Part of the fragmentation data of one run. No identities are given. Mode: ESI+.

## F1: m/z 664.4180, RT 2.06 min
124.9944 ... 1;
184.0729 ... 27;
185.0728 ... 1;
295.1151 ... 1;
524.3688 ... 8;
604.3329 ... 5;
621.4254 ... 20;
632.3869 ... 3;
632.4212 ... 2;
646.3920 ... 2;
646.4476 ... 1;
647.3497 ... 5;
647.3839 ... 1;
664.4259 ... 100

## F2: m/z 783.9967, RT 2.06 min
104.1058 ... 8;
433.1466 ... 1;
492.3491 ... 1;
510.3421 ... 2;
510.3638 ... 1;
529.3222 ... 6;
532.3149 ... 3;
539.7978 ... 2;
694.1521 ... 2;
724.3730 ... 2;
766.4771 ... 1;
767.2834 ... 4;
781.5038 ... 3;
784.0000 ... 100

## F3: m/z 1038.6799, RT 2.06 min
104.1062 ... 2;
506.3542 ... 3;
507.3661 ... 3;
508.3735 ... 100;
531.2733 ... 5;
532.2775 ... 10;
532.3383 ... 1;
533.2809 ... 11;
548.2703 ... 1;
548.3022 ... 3;
549.3011 ... 4;
550.3039 ... 6;
976.5048 ... 1;
1038.6749 ... 55

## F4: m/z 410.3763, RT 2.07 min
59.0628 ... 35;
71.0895 ... 3;
115.0766 ... 16;
149.0228 ... 96;
167.0358 ... 7;
239.1468 ... 7;
261.1413 ... 17;
279.1593 ... 6;
374.0763 ... 7;
375.2462 ... 4;
375.2912 ... 7;
393.2254 ... 35;
393.2367 ... 12;
410.3715 ... 100

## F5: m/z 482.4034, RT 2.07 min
89.0607 ... 16;
104.1078 ... 2;
133.0858 ... 26;
177.1115 ... 14;
184.0715 ... 1;
195.1219 ... 4;
221.1362 ... 2;
239.1472 ... 4;
282.2746 ... 1;
283.1743 ... 100;
465.3763 ... 35;
480.8540 ... 1;
482.4004 ... 95

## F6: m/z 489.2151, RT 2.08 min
147.0201 ... 4;
147.1166 ... 1;
175.0161 ... 1;
215.1405 ... 1;
223.0500 ... 2;
241.0611 ... 1;
244.9970 ... 3;
279.1143 ... 2;
321.0282 ... 15;
335.1763 ... 3;
377.0887 ... 38;
433.1521 ... 100;
451.1585 ... 1;
489.2155 ... 22

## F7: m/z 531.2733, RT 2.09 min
119.0854 ... 44;
133.0645 ... 8;
235.1468 ... 2;
237.1636 ... 1;
243.1003 ... 2;
253.1578 ... 2;
263.1252 ... 3;
279.1217 ... 1;
307.1161 ... 4;
397.1995 ... 9;
411.1787 ... 6;
471.2834 ... 2;
472.2856 ... 9;
531.2711 ... 100

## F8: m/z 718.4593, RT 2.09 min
184.0717 ... 14;
230.2458 ... 3;
524.3624 ... 1;
530.3724 ... 2;
532.3445 ... 2;
535.3619 ... 1;
658.3193 ... 1;
658.3700 ... 1;
659.3474 ... 8;
660.4159 ... 3;
700.4124 ... 2;
700.4395 ... 1;
716.1917 ... 1;
718.4540 ... 100

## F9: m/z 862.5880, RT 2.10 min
184.0735 ... 36;
332.2806 ... 10;
374.3003 ... 55;
530.3527 ... 5;
531.3511 ... 8;
532.3338 ... 100;
533.2712 ... 6;
744.4286 ... 9;
808.4955 ... 13;
808.5187 ... 6;
826.5201 ... 27;
844.5243 ... 56;
845.3188 ... 10;
845.3435 ... 8

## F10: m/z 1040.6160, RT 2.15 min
184.0724 ... 2;
492.3423 ... 2;
508.3730 ... 12;
509.3766 ... 18;
510.3541 ... 100;
532.2736 ... 2;
533.2794 ... 2;
534.2835 ... 1;
535.2860 ... 1;
550.3042 ... 1;
551.3120 ... 1;
928.2268 ... 1;
1040.6191 ... 33

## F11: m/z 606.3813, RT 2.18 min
146.9818 ... 3;
184.0722 ... 7;
341.3033 ... 5;
383.3277 ... 4;
487.2761 ... 19;
546.3516 ... 100;
547.2751 ... 1

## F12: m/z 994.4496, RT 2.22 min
321.0286 ... 4;
377.0911 ... 21;
433.1548 ... 68;
489.2145 ... 100;
506.2436 ... 45;
524.3678 ... 3;
546.3531 ... 6;
865.2935 ... 20;
921.3492 ... 7;
921.3823 ... 7;
977.3743 ... 2;
977.4023 ... 5;
977.4274 ... 15;
994.4461 ... 47

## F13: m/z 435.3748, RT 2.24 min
59.0631 ... 31;
183.0427 ... 3;
184.0724 ... 8;
205.0401 ... 4;
225.0567 ... 2;
240.0985 ... 9;
282.1657 ... 10;
323.0316 ... 8;
323.2273 ... 14;
324.2277 ... 4;
379.1019 ... 13;
382.3246 ... 6;
400.3256 ... 11;
435.3739 ... 100

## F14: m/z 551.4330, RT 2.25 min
119.0860 ... 15;
120.0889 ... 9;
184.0724 ... 31;
185.0763 ... 8;
237.1608 ... 4;
263.1280 ... 3;
264.1315 ... 4;
295.1951 ... 68;
313.2042 ... 30;
341.3023 ... 6;
400.2112 ... 5;
533.3870 ... 6;
534.2865 ... 100;
551.4288 ... 71

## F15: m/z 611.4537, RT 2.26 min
184.0729 ... 27;
295.1940 ... 65;
313.2050 ... 31;
331.2143 ... 5;
355.2122 ... 2;
355.2266 ... 4;
373.2281 ... 4;
506.3719 ... 3;
524.3712 ... 100;
551.4307 ... 72;
566.3488 ... 2;
569.4451 ... 12;
576.4715 ... 4;
611.4578 ... 21

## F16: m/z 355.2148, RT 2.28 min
56.9675 ... 1;
295.1949 ... 100;
296.2213 ... 1;
313.2041 ... 47;
331.2179 ... 5;
338.3383 ... 2;
355.2189 ... 16

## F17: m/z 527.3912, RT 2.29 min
86.0996 ... 4;
104.1085 ... 10;
105.1113 ... 4;
125.0010 ... 7;
184.0734 ... 100;
185.0765 ... 62;
186.0784 ... 60;
187.0821 ... 17;
327.2008 ... 3;
471.3028 ... 6;
507.3600 ... 5;
509.3653 ... 33;
510.1935 ... 13;
524.3694 ... 7

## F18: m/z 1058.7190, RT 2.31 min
104.1077 ... 1;
524.3721 ... 4;
525.3741 ... 1;
526.3725 ... 1;
538.3818 ... 1;
546.3509 ... 1;
797.0396 ... 1;
802.5789 ... 1;
966.5946 ... 1;
1047.7242 ... 11;
1048.7262 ... 1;
1058.7161 ... 100

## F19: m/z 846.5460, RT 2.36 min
104.1083 ... 1;
184.0726 ... 12;
478.3213 ... 1;
524.3649 ... 1;
546.3509 ... 2;
547.3494 ... 1;
650.3941 ... 1;
784.5230 ... 1;
784.5522 ... 2;
792.5125 ... 17;
810.5200 ... 9;
816.5134 ... 4;
828.5323 ... 31;
846.5397 ... 100

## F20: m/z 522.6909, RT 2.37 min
86.0992 ... 7;
88.1116 ... 2;
104.1094 ... 25;
125.0037 ... 6;
166.0647 ... 4;
184.0722 ... 100;
185.8467 ... 2;
339.2874 ... 13;
504.3444 ... 37;
504.4129 ... 3;
506.3737 ... 5

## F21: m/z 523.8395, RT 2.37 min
60.0831 ... 1;
86.0977 ... 5;
104.1080 ... 24;
124.9997 ... 7;
166.0621 ... 2;
184.0732 ... 100;
258.1095 ... 3;
341.3033 ... 9;
447.2835 ... 3;
506.3583 ... 50

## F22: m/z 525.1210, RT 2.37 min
60.0838 ... 2;
86.0979 ... 7;
104.1082 ... 32;
105.1112 ... 10;
125.0003 ... 12;
166.0629 ... 4;
184.0732 ... 100;
185.0764 ... 43;
258.1094 ... 5;
341.3048 ... 5;
342.3079 ... 12;
448.2893 ... 5;
506.3591 ... 10;
507.3628 ... 79

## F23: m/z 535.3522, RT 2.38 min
86.0978 ... 2;
104.1073 ... 10;
184.0724 ... 12;
195.0592 ... 3;
240.0977 ... 2;
341.3091 ... 6;
356.2034 ... 3;
487.2782 ... 26;
490.3101 ... 6;
506.3577 ... 19;
508.3185 ... 4;
524.3679 ... 73;
526.3508 ... 7;
535.3521 ... 100

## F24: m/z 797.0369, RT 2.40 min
104.1079 ... 6;
184.0719 ... 6;
341.3056 ... 1;
445.1263 ... 1;
487.2770 ... 17;
506.3606 ... 8;
524.3672 ... 86;
525.3634 ... 1;
535.3528 ... 1;
546.3485 ... 100;
547.3579 ... 2;
785.4230 ... 2;
794.4565 ... 1;
797.0335 ... 88

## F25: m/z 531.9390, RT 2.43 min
104.1093 ... 22;
119.0853 ... 27;
120.0879 ... 15;
125.0013 ... 28;
166.0649 ... 26;
184.0732 ... 100;
341.3060 ... 81;
428.2870 ... 9;
447.2825 ... 28;
472.3024 ... 42;
473.3119 ... 15;
506.3672 ... 82;
524.3689 ... 72;
524.3892 ... 23

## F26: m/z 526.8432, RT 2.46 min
86.0982 ... 7;
104.1080 ... 26;
105.1112 ... 10;
106.1136 ... 2;
125.0002 ... 10;
166.0623 ... 2;
184.0735 ... 100;
185.0765 ... 44;
186.0780 ... 31;
342.3080 ... 3;
343.3096 ... 6;
449.2921 ... 3;
508.3637 ... 60;
524.6964 ... 4

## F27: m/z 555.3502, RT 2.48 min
104.1080 ... 9;
184.0730 ... 31;
256.1002 ... 7;
299.1127 ... 7;
312.1158 ... 6;
368.1857 ... 6;
372.1049 ... 8;
480.3105 ... 10;
497.3464 ... 8;
520.3441 ... 7;
523.3646 ... 8;
538.1932 ... 14;
538.3501 ... 77;
555.3506 ... 100

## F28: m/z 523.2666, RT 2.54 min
59.0631 ... 26;
88.1129 ... 7;
104.1086 ... 12;
184.0735 ... 47;
185.0792 ... 10;
381.7270 ... 8;
403.1992 ... 20;
403.2231 ... 30;
463.2051 ... 17;
463.2167 ... 11;
481.2267 ... 9;
505.3483 ... 28;
506.3538 ... 16;
523.2693 ... 100

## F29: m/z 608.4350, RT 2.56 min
86.0954 ... 1;
104.1083 ... 2;
184.0729 ... 43;
492.3011 ... 1;
506.3619 ... 2;
532.3777 ... 5;
550.3816 ... 100;
573.4296 ... 1;
591.2911 ... 1

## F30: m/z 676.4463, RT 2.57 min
184.0736 ... 16;
186.0805 ... 1;
337.0233 ... 3;
393.0818 ... 3;
393.1115 ... 1;
469.1185 ... 5;
525.1798 ... 11;
581.2405 ... 16;
616.1827 ... 2;
637.2983 ... 7;
641.4301 ... 1;
659.4158 ... 4;
674.0948 ... 1;
676.4422 ... 100

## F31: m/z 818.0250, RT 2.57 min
104.1097 ... 3;
184.0750 ... 9;
524.3738 ... 1;
535.3249 ... 4;
546.3492 ... 23;
556.3512 ... 11;
562.3293 ... 1;
637.3011 ... 3;
659.2926 ... 6;
660.2769 ... 1;
799.5239 ... 2;
799.5619 ... 3;
818.0310 ... 100

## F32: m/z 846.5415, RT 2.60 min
184.0725 ... 11;
478.3256 ... 1;
496.3381 ... 1;
637.3055 ... 1;
784.5471 ... 5;
792.5085 ... 2;
810.5231 ... 4;
828.5314 ... 19;
846.5425 ... 100

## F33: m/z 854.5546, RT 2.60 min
184.0723 ... 10;
524.3738 ... 1;
630.4140 ... 1;
632.3893 ... 1;
637.3008 ... 5;
654.3268 ... 2;
726.4862 ... 1;
735.2678 ... 3;
736.2800 ... 1;
753.2927 ... 1;
800.5034 ... 1;
818.5314 ... 7;
836.5369 ... 24;
854.5490 ... 100

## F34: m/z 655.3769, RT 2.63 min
337.0222 ... 4;
338.0260 ... 2;
393.0848 ... 4;
394.0885 ... 4;
470.1191 ... 3;
525.1771 ... 7;
526.1804 ... 14;
581.2396 ... 17;
582.2416 ... 37;
636.2606 ... 3;
637.3032 ... 10;
638.3041 ... 100;
639.3651 ... 2;
639.9595 ... 5

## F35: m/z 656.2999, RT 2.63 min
337.0214 ... 2;
338.0246 ... 1;
393.0840 ... 1;
394.0877 ... 2;
395.0911 ... 1;
526.1824 ... 6;
527.1846 ... 9;
581.2408 ... 2;
582.2430 ... 15;
583.2460 ... 36;
637.2933 ... 2;
638.3055 ... 8;
639.3077 ... 100;
640.3113 ... 1

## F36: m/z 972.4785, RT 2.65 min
525.1772 ... 4;
581.2399 ... 20;
582.2443 ... 1;
635.2537 ... 2;
637.3011 ... 100;
638.3109 ... 10;
654.3283 ... 39;
655.3317 ... 3;
972.4772 ... 18

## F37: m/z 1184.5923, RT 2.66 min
119.0859 ... 3;
263.1266 ... 1;
307.1147 ... 2;
397.1991 ... 5;
411.1803 ... 2;
531.2715 ... 100;
548.2980 ... 12;
581.2433 ... 1;
637.3019 ... 7;
654.3300 ... 2;
1184.5931 ... 42

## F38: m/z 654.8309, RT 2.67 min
147.1166 ... 2;
239.0457 ... 2;
337.0220 ... 12;
393.0842 ... 13;
469.1154 ... 8;
525.1766 ... 31;
526.1796 ... 6;
579.3760 ... 2;
581.2377 ... 80;
582.2436 ... 22;
635.2583 ... 3;
637.2996 ... 100;
638.3060 ... 57;
639.3437 ... 2

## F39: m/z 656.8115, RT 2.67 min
337.0222 ... 2;
338.0254 ... 2;
394.0884 ... 2;
395.0885 ... 2;
526.1794 ... 6;
527.1825 ... 11;
581.2370 ... 4;
582.2409 ... 13;
583.2451 ... 47;
584.2474 ... 3;
637.3021 ... 8;
638.3024 ... 4;
639.3063 ... 100;
640.3099 ... 8

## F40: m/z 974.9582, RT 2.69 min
581.2383 ... 15;
582.2412 ... 8;
583.2449 ... 6;
637.3013 ... 100;
638.3036 ... 53;
639.3063 ... 44;
640.3079 ... 22;
641.3171 ... 6;
654.3255 ... 20;
655.3318 ... 13;
656.3329 ... 11;
657.3330 ... 6;
659.2817 ... 51;
974.9541 ... 67

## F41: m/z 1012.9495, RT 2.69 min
376.3136 ... 7;
581.2392 ... 6;
637.3001 ... 16;
638.3128 ... 1;
654.3231 ... 3;
659.2811 ... 2;
735.2699 ... 6;
736.2816 ... 1;
736.4132 ... 1;
893.2699 ... 4;
974.4208 ... 100;
974.9246 ... 25;
983.4299 ... 3;
1012.9466 ... 24

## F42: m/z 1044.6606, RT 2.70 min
195.1210 ... 19;
391.2778 ... 2;
391.3390 ... 50;
408.3645 ... 100;
581.2346 ... 7;
637.2999 ... 48;
654.3241 ... 19;
974.4164 ... 4;
974.9230 ... 31;
975.4194 ... 9;
975.9273 ... 6;
984.5191 ... 23;
1014.4514 ... 6;
1014.9429 ... 3

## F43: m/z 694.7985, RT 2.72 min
59.0619 ... 14;
184.0732 ... 7;
525.1767 ... 9;
579.5367 ... 16;
581.2170 ... 8;
581.2433 ... 38;
637.3026 ... 100;
638.3152 ... 11;
656.2768 ... 36;
665.2780 ... 19;
684.0634 ... 6;
686.2770 ... 32;
686.7965 ... 9;
694.7984 ... 71

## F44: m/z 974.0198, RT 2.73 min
525.1797 ... 2;
526.1799 ... 2;
581.2399 ... 16;
582.2427 ... 14;
583.2440 ... 7;
584.2503 ... 1;
637.3015 ... 87;
638.3054 ... 100;
639.3077 ... 53;
640.3093 ... 12;
654.3267 ... 22;
655.3310 ... 27;
656.3306 ... 14;
657.3370 ... 3

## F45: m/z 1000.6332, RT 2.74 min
151.0953 ... 36;
347.3134 ... 41;
364.2894 ... 1;
364.3406 ... 100;
581.2410 ... 2;
582.2405 ... 2;
637.3027 ... 17;
638.2975 ... 3;
639.3062 ... 2;
654.3217 ... 5;
710.3896 ... 2;
983.6004 ... 1;
1000.6284 ... 43

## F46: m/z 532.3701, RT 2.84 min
119.0849 ... 100;
120.0886 ... 36;
133.0640 ... 15;
134.0671 ... 8;
263.1258 ... 13;
264.1298 ... 10;
307.1137 ... 5;
308.1178 ... 6;
383.3264 ... 12;
398.2043 ... 17;
411.1791 ... 6;
412.1803 ... 10;
473.2957 ... 23;
532.3687 ... 33

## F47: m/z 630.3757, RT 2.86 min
100.1130 ... 12;
119.0848 ... 9;
133.0654 ... 1;
237.1602 ... 1;
263.1301 ... 3;
307.1150 ... 2;
397.1981 ... 7;
411.1767 ... 2;
531.2719 ... 53;
600.3030 ... 1;
613.3976 ... 2;
613.4576 ... 2;
628.3333 ... 1;
630.3752 ... 100

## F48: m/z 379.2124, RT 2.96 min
71.0939 ... 2;
101.0617 ... 4;
149.0242 ... 42;
154.9309 ... 3;
172.9465 ... 12;
214.9524 ... 100;
232.9635 ... 16;
256.9634 ... 25;
257.0065 ... 32;
258.9503 ... 3;
258.9634 ... 15;
274.9765 ... 18

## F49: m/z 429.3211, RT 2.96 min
97.0982 ... 2;
127.0363 ... 3;
145.0511 ... 12;
184.0704 ... 16;
215.1429 ... 7;
267.2733 ... 44;
327.0594 ... 13;
369.1980 ... 19;
383.3230 ... 55;
411.3170 ... 47;
429.3269 ... 100

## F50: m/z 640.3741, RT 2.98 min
102.1279 ... 23;
102.1420 ... 3;
184.0704 ... 2;
605.4200 ... 19;
640.3792 ... 100

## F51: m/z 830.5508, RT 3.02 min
184.0728 ... 11;
531.2692 ... 2;
620.3902 ... 1;
712.4498 ... 1;
776.5239 ... 1;
794.5298 ... 5;
812.5369 ... 20;
827.8940 ... 1;
830.5483 ... 100

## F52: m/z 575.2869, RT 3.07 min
57.0749 ... 3;
161.1347 ... 5;
223.0480 ... 11;
271.2083 ... 6;
321.0271 ... 5;
332.8625 ... 4;
335.1744 ... 6;
335.1935 ... 8;
368.3338 ... 4;
377.0900 ... 12;
433.1533 ... 100;
515.3008 ... 8;
516.3361 ... 4;
575.2921 ... 20

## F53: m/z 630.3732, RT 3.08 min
100.1126 ... 18;
119.0845 ... 11;
129.0557 ... 2;
133.0694 ... 5;
262.0523 ... 3;
263.1275 ... 3;
307.1204 ... 3;
367.3373 ... 11;
397.1989 ... 6;
411.1687 ... 6;
531.2700 ... 55;
532.2742 ... 2;
628.4388 ... 2;
630.3727 ... 100

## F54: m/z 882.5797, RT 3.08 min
184.0729 ... 12;
537.2707 ... 1;
660.4280 ... 2;
699.4793 ... 1;
700.4389 ... 1;
756.5005 ... 3;
823.4722 ... 3;
828.5472 ... 10;
846.5628 ... 28;
846.6265 ... 1;
864.4940 ... 1;
864.5659 ... 32;
879.8137 ... 1;
882.5754 ... 100

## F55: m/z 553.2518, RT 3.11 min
124.9992 ... 1;
184.0728 ... 13;
185.0761 ... 3;
285.1104 ... 1;
419.1802 ... 3;
535.3790 ... 1;
535.4009 ... 1;
551.4640 ... 1;
551.5079 ... 1;
553.2549 ... 100

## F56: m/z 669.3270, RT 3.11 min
181.0256 ... 4;
219.1769 ... 6;
323.2281 ... 7;
369.1749 ... 10;
369.1951 ... 3;
557.2040 ... 21;
609.4091 ... 4;
609.5021 ... 9;
613.2471 ... 9;
613.2730 ... 24;
634.4254 ... 11;
652.3109 ... 6;
652.4775 ... 6;
669.3273 ... 100

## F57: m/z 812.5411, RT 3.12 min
184.0724 ... 11;
646.4092 ... 1;
686.4318 ... 1;
776.5226 ... 8;
794.5266 ... 17;
795.4111 ... 1;
812.5394 ... 100

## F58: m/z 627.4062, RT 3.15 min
59.0611 ... 1;
219.1747 ... 59;
283.0231 ... 1;
384.3330 ... 4;
421.1669 ... 3;
455.2637 ... 7;
504.3441 ... 9;
506.3642 ... 12;
507.3587 ... 2;
567.4105 ... 6;
592.4305 ... 8;
610.3849 ... 7;
610.4265 ... 3;
627.4148 ... 100

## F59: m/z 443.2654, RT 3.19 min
309.2097 ... 30;
322.1910 ... 2;
323.2240 ... 100;
323.2673 ... 1;
327.2186 ... 12;
341.2344 ... 39;
359.2476 ... 4;
383.2451 ... 40;
401.2523 ... 10;
443.2649 ... 51

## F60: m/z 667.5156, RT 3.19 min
309.2074 ... 20;
323.2233 ... 23;
327.2184 ... 8;
341.2357 ... 13;
359.2481 ... 1;
383.2429 ... 6;
383.2987 ... 1;
401.2527 ... 2;
607.4923 ... 29;
625.5011 ... 4;
665.3498 ... 1;
667.5134 ... 100

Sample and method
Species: Rattus norvegicus
Study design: Plasma metabolomics of high and low capacity running rats fed ad libitum or calorie restricted (40%) for one year. Animals were sampled fed or fasted. The aim is to link caloric restriction effects to intrinsic oxidative capacity.
Sample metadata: treatment: ad libitum feeding; material: plasma; time: 52 weeks of diet; method: reversed phase LC-QTOF; feeding state: Fed; genotype: low capacity runner
Project: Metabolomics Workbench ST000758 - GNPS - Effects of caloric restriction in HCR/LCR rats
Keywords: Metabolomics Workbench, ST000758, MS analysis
